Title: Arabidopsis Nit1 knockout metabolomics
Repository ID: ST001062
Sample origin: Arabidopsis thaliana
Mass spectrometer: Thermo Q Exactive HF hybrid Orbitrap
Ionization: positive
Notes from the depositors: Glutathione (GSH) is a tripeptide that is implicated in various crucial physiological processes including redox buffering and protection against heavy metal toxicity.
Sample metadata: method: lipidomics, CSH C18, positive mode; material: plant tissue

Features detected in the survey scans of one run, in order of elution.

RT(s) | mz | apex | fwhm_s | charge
240 | 830.594 | 1.4e6 | 4 | 1
240 | 359.316 | 7.2e5 | 12 | -
240 | 844.607 | 6.9e5 | 2 | -
240 | 808.550 | 1.1e6 | 8 | 1
240 | 725.477 | 1.1e6 | 2 | -
240 | 765.021 | 8.0e5 | 5 | -
240 | 919.558 | 7.1e5 | 3 | -
241 | 848.581 | 5.3e6 | 3 | 1
241 | 424.794 | 3.7e6 | 2 | 2
241 | 366.374 | 3.3e6 | 2 | 1
241 | 787.524 | 1.4e6 | 4 | -
241 | 341.306 | 1.4e6 | 5 | 1
241 | 433.332 | 1.3e6 | 8 | -
241 | 143.370 | 7.4e5 | 3 | -
241 | 901.549 | 7.2e5 | 1 | -
242 | 764.018 | 1.5e6 | 2 | -
242 | 184.120 | 1.0e6 | 2 | -
242 | 788.588 | 9.8e5 | 2 | -
242 | 537.416 | 9.3e5 | 5 | -
242 | 184.125 | 6.8e5 | 2 | -
242 | 338.342 | 6.8e5 | 6 | -
242 | 714.516 | 6.0e5 | 2 | 1
242 | 923.518 | 5.1e5 | 2 | -
242 | 392.779 | 3.9e6 | 3 | 2
242 | 772.549 | 1.5e6 | 2 | 1
242 | 429.373 | 1.1e6 | 2 | -
242 | 844.571 | 5.0e5 | 2 | -
242 | 599.504 | 5.5e6 | 4 | 1
242 | 750.508 | 2.9e6 | 2 | 1
242 | 942.616 | 2.2e6 | 2 | 1
242 | 216.095 | 8.7e5 | 13 | -
242 | 816.540 | 6.0e5 | 2 | -
242 | 602.479 | 5.5e5 | 8 | -
243 | 907.523 | 1.4e6 | 4 | 1
243 | 806.540 | 9.5e5 | 2 | 1
243 | 390.763 | 7.1e5 | 2 | 2
243 | 859.535 | 2.3e6 | 3 | -
243 | 217.089 | 9.5e5 | 12 | -
243 | 802.597 | 7.7e5 | 2 | -
243 | 281.165 | 5.9e5 | 11 | -
